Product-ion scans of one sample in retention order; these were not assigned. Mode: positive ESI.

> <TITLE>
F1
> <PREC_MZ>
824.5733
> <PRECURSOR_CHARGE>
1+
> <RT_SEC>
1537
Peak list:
807.7133/100
171.2119/37
487.5249/8
431.4650/7
806.1724/5
475.5739/5
199.2538/5
531.5804/5

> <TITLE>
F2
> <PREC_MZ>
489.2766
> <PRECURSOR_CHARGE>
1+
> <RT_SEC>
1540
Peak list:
433.3606/100
471.4876/25
415.3575/13
359.3021/6
434.2827/4

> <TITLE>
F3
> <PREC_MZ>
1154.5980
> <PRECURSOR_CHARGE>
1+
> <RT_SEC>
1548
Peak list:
1137.7140/100
1043.1678/23
1095.1449/22
877.0015/22
1069.8682/21
876.0144/20
1000.1379/17
1125.1603/15
1067.9163/14
1136.4928/13
1041.7905/11
1119.0791/11
708.6121/10
1014.7231/10
1065.2174/9
857.0160/9
1054.0520/8
790.8232/7
1025.1437/7
940.6626/7
655.6062/7
897.7954/6
666.6127/6
913.4976/6
744.6796/5
944.9485/5
431.3666/5
1065.9646/4
441.4448/4
1096.6005/4
885.9110/4
969.9587/4
1152.7113/4
898.6084/4
574.6255/4
1098.9756/3

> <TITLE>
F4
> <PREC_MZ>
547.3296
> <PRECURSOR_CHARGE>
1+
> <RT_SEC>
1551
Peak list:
529.6583/100
528.6370/30
487.5056/28
489.6620/25
530.6611/23
488.5382/14
511.6564/10
501.6711/10
490.8015/10
503.5923/9
434.6620/9
491.5818/9
485.4828/8
483.6671/7
510.9098/5
391.4577/5
504.5502/5
500.8171/4
515.6222/4
309.3837/4
519.6661/4
473.5583/4
433.4274/3
531.4823/3
512.5835/3

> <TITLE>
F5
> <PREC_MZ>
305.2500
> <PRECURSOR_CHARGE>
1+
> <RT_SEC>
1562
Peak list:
175.2079/100
149.1655/85
165.1644/76
151.0483/68
231.2638/39
248.9373/29
193.2248/21
109.0547/17
235.2530/14
245.2066/11
161.0547/10
288.2538/7
203.9833/6
81.0630/4
97.0282/3
193.9088/3

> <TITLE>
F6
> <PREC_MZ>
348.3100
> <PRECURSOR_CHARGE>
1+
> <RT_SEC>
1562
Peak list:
151.0963/100
330.2791/98
330.3100/72
109.1009/67
90.0625/61
154.1201/59
95.0855/58
233.1535/52
180.0256/42
260.0471/41
152.0987/40
140.1422/39
124.1492/38
247.7220/38
219.1777/38
182.9574/38
119.0080/38
113.9205/37
310.2368/36

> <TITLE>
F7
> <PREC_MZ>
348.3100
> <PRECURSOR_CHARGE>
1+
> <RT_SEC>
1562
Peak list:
330.4002/100
151.1084/53
152.1183/33
312.3537/15
133.1690/14
313.3639/10
233.2959/8
239.1323/8
175.9838/8
204.1540/7
290.3107/7
218.0518/6
304.3793/6
235.2359/6
121.1557/5
307.1674/4
137.1251/4
163.0060/4
153.1544/3
273.2986/3
166.1338/3

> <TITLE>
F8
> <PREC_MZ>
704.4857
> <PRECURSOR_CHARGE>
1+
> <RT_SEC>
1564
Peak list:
184.0858/100
629.7341/13
435.4042/10
686.7061/7
630.7280/7
591.6979/5
436.3974/4
685.7112/4
592.6855/4
646.7276/3

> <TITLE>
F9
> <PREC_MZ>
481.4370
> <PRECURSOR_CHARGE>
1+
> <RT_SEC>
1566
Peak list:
463.5263/100
462.5623/25
425.4507/23
423.4496/13
445.5321/11
421.4157/11
464.5081/11
407.4581/8
424.5097/6
420.4439/5
359.3575/4
379.4230/4
229.2348/4
393.4088/4
140.1021/4
397.4869/3
337.3370/3

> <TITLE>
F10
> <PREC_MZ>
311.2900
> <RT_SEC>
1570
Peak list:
255.2679/100
149.0774/43
197.2543/15
213.2382/14
237.2278/14
276.2072/11
133.1195/10
268.8013/10
302.0641/8
199.2286/8
161.1129/7
256.1220/7

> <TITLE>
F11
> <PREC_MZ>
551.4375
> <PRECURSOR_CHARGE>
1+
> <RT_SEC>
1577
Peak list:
295.2633/100
533.5777/14
532.7496/6
296.0825/4
495.4090/4
534.5463/3

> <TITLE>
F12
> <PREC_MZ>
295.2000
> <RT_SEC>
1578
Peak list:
278.3397/100
95.1147/53
181.2298/45
196.2024/30
263.3269/24
141.1600/21
140.0714/17
178.1587/16
126.1417/14

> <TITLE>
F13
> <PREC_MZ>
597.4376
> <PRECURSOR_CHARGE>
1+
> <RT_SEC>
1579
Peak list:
580.6352/100
579.9150/18

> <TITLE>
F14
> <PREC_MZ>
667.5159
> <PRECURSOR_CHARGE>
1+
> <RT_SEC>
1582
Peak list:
496.3528/100
440.2902/37
580.4086/25
524.3483/21
376.2599/20
412.2955/13
291.1938/10
375.2500/5
184.0731/5
543.4025/5
140.1433/3

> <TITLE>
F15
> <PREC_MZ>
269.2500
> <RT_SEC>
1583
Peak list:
251.2918/100
71.0780/47
185.1681/44
227.2864/31
216.2724/24
254.2453/24
209.8376/20
253.1973/17
228.1551/15
157.1646/14
183.2257/9
119.1074/9

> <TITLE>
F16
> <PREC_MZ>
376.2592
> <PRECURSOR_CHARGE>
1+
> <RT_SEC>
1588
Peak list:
358.4334/100
293.3478/26
302.3741/17
359.4279/16
320.3636/13
360.3146/6
341.4245/4
123.0767/4
315.3819/4
361.3920/4
317.3428/4
209.2015/4
301.3741/3
316.2372/3

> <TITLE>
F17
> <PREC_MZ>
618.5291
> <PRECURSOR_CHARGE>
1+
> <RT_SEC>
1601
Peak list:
394.4716/100
600.6908/27
390.4254/20
505.8311/9
395.1014/8
507.9836/5
601.7089/5
558.5999/3
543.7473/3

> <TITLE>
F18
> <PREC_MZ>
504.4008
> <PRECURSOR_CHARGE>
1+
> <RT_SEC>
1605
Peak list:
487.5524/100
392.4641/56
377.3433/49
378.3521/36
361.3223/25
459.4911/17
444.5403/14
251.1673/8
138.1012/8
448.4873/6
461.5089/5
472.7016/5
477.5670/4
458.6804/4
443.4787/3

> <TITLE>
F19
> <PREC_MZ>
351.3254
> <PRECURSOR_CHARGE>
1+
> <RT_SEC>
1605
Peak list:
293.2838/100
309.3149/91
109.1012/88
123.1168/75
95.0856/40
151.1481/30
137.1324/28
111.1168/23
97.1012/22
333.3151/20
121.1011/15
165.1635/14
125.0961/12
137.0959/12
149.1323/11
135.0804/11
149.0959/11
163.1476/10
127.1116/10
191.1792/9
107.0856/9
333.2799/9
135.1167/8
165.1271/8
125.1325/8
179.1793/7
275.2732/7
121.0281/7
229.1587/7
139.1118/6
113.0600/6
177.1640/6
151.1118/6
189.1639/6
179.1428/6
99.0805/5

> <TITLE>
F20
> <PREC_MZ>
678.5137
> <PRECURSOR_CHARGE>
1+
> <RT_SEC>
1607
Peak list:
678.5143/100
184.0732/21
646.4883/20
566.3889/12
517.4096/6
557.4772/5
573.4719/4
631.5142/4
470.4087/4
524.3910/3
475.3993/2
663.4897/2
603.4697/2
534.3646/1
556.4694/1
501.4151/1
388.3314/1
500.4068/1
461.3470/1
474.3945/1
615.5190/1
575.4499/1
418.3287/1
586.4657/1

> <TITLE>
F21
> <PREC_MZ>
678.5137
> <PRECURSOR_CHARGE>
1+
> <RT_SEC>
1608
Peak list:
566.5891/100
646.7007/36
573.6644/13
517.5858/12
631.7161/10
557.6625/10
603.6483/7
524.5568/6
661.6703/5
184.1200/5
615.6365/3
475.5595/3
660.7148/3

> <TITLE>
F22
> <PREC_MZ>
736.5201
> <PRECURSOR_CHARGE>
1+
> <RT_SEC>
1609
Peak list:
719.6643/100
171.1940/46
718.4596/9
487.5862/4
431.4719/4

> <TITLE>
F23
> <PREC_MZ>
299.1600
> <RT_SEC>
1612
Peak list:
149.1418/100
243.1696/92
243.7737/10

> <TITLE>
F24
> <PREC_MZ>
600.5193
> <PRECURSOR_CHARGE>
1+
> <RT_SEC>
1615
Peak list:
488.5921/100
376.4424/17
489.1985/7
487.7272/6
583.5445/5
582.6795/4
585.6700/4
528.7565/3

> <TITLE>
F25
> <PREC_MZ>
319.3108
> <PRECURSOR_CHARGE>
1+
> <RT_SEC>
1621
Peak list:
273.3422/100
249.2930/37
217.2653/27
149.1834/22
135.1465/22
189.2224/21
302.3553/20
205.2552/9
150.1313/7
177.2268/7
237.2993/6
233.1906/5
81.1054/5
136.0018/4
206.2571/4
177.9449/4
246.2995/3

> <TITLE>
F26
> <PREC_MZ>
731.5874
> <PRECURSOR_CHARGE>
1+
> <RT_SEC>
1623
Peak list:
533.4046/100
619.4653/79
465.3420/79
577.4666/56
731.5905/42
184.0732/20
645.5289/17
98.0965/13
490.3508/12
311.2188/11
140.1070/11
546.4122/10
516.4022/9
423.3443/8
379.2809/5
377.2658/5
576.4561/4
602.4736/4
156.1382/4
532.3947/4
466.3496/4
658.5366/4
464.3259/4
391.2813/4
547.4204/4
378.2735/3
618.4653/3
563.4012/3
138.1277/3
589.4678/3

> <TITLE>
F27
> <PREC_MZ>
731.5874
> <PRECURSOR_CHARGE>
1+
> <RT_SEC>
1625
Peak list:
619.7139/100
645.7468/13
533.6071/12
618.8060/8
466.5349/4
577.6685/3
578.7115/3

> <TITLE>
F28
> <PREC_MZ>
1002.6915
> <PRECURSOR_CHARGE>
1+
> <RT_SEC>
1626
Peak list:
985.9961/100
985.3860/15
942.0093/4
675.7155/3

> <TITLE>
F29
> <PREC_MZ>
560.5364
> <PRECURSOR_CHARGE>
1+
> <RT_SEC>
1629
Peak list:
542.6144/100
543.5495/44
449.7102/24
502.6900/22
515.5645/19
501.5502/19
497.6049/14
541.6345/11
205.2477/11
503.8138/11
500.5994/10
524.7523/10
514.8958/9
423.4650/9
544.4551/8
525.6344/6
473.5258/6
545.6349/6
476.5683/5
438.0025/5
432.3918/5
528.7457/5
516.5791/4
459.6757/4
517.5523/4
377.7115/4
554.3753/4
498.6617/4
479.8142/4

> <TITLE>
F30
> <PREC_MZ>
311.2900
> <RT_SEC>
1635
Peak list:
293.3499/100
213.2297/11
254.2436/9
109.1399/8
294.3176/8
165.1542/5
156.1608/5
123.1635/5
181.1458/5
269.1864/4
199.2353/4
171.2065/3

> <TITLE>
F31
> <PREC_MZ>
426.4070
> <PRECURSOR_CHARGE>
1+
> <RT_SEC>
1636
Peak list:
408.4955/100
409.4518/55
369.9025/12
382.4332/4
353.3983/4
272.3149/3
389.6995/3
418.0783/3

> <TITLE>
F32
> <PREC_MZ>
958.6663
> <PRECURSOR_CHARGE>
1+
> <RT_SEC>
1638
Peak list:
941.9196/100
941.1819/11

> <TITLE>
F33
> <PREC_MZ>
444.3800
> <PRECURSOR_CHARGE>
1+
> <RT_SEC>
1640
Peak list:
426.3371/100
372.2981/87
149.0591/40
311.2938/39
400.3769/34
322.2171/32
435.1850/30
318.1479/30
227.8932/25
343.0074/25
260.2197/25

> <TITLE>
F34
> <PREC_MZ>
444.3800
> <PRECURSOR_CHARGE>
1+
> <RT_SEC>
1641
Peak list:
426.5193/100
388.3849/38
427.4323/36
409.4400/12
398.4432/11
371.4594/9
342.3387/9
258.2100/8
360.4397/6
331.3565/5
317.3029/5
318.3446/5
286.3597/4
123.1588/4
293.3202/4
327.3977/4
186.1330/4
233.1503/4
373.3898/3
354.4191/3
322.3383/3
385.2965/3
344.6978/3
366.8105/3
408.4891/3

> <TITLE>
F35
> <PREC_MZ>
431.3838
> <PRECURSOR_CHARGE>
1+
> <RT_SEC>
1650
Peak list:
244.2570/100
228.2810/17
245.1618/9
163.1703/7
243.1336/7
413.4616/7
385.8881/4
131.1733/3

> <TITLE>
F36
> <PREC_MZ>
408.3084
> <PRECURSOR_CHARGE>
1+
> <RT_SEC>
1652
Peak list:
363.4183/100
249.2586/41
338.3318/4
223.0149/4
241.0907/4
364.4460/4
209.0104/3
335.3942/3

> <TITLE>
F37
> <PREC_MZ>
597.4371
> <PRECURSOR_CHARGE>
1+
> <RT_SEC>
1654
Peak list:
580.5970/100
579.7294/41
541.5460/13
539.6360/11
537.6229/7
534.6522/7
509.5313/6
523.6245/5
578.8014/5
572.8347/5
552.8143/4
494.5852/4
471.4462/3
435.3408/3
551.9917/3
516.6501/3
403.4791/3
565.5513/3
588.5831/3

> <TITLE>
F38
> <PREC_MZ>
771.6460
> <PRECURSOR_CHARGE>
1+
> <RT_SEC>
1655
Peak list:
659.8617/100
753.5540/53
754.5840/34
683.7942/24
713.7848/23
547.7275/23
711.7281/21
630.8501/17
697.8293/16
739.8099/16
725.8311/14
699.7419/14
658.8231/14
726.7682/13
686.6780/13
519.6575/13
712.6305/12
614.8038/12
724.0347/11
487.4741/11
507.6588/10
736.8984/10
710.8376/10
653.6495/9
523.6907/9
433.3184/9
698.8562/9
445.5320/8
599.1346/8
708.6957/8
707.5768/7
695.7916/7
656.6285/7
589.5084/7
395.4832/7
669.5743/7

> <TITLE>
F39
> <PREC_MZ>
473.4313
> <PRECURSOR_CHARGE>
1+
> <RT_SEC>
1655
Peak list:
417.4446/100
455.4949/85
456.4095/31
413.4967/26
244.2097/15
427.4991/10
173.2110/10
437.4765/8
454.5416/8
399.1871/7
123.0296/7
418.3787/5
441.4442/5
416.4581/5
431.5133/5
228.2838/4
237.0602/4
353.4361/4
365.8094/4
457.0713/4
392.4507/4
438.6670/4
309.6715/3
465.0953/3
209.1908/3
226.1960/3

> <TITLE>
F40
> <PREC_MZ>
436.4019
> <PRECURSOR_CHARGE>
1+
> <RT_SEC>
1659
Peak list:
391.4469/100
314.3141/12
418.4922/12
313.3442/7

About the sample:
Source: Homo sapiens
MS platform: LTQ Orbitrap Velos
Preparation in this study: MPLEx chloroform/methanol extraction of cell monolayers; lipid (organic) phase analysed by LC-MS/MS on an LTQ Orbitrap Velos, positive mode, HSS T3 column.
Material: primary human airway epithelial cells
Method: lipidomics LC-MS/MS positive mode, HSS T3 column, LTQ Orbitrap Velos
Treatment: mock infection
Time: 12 h
Project: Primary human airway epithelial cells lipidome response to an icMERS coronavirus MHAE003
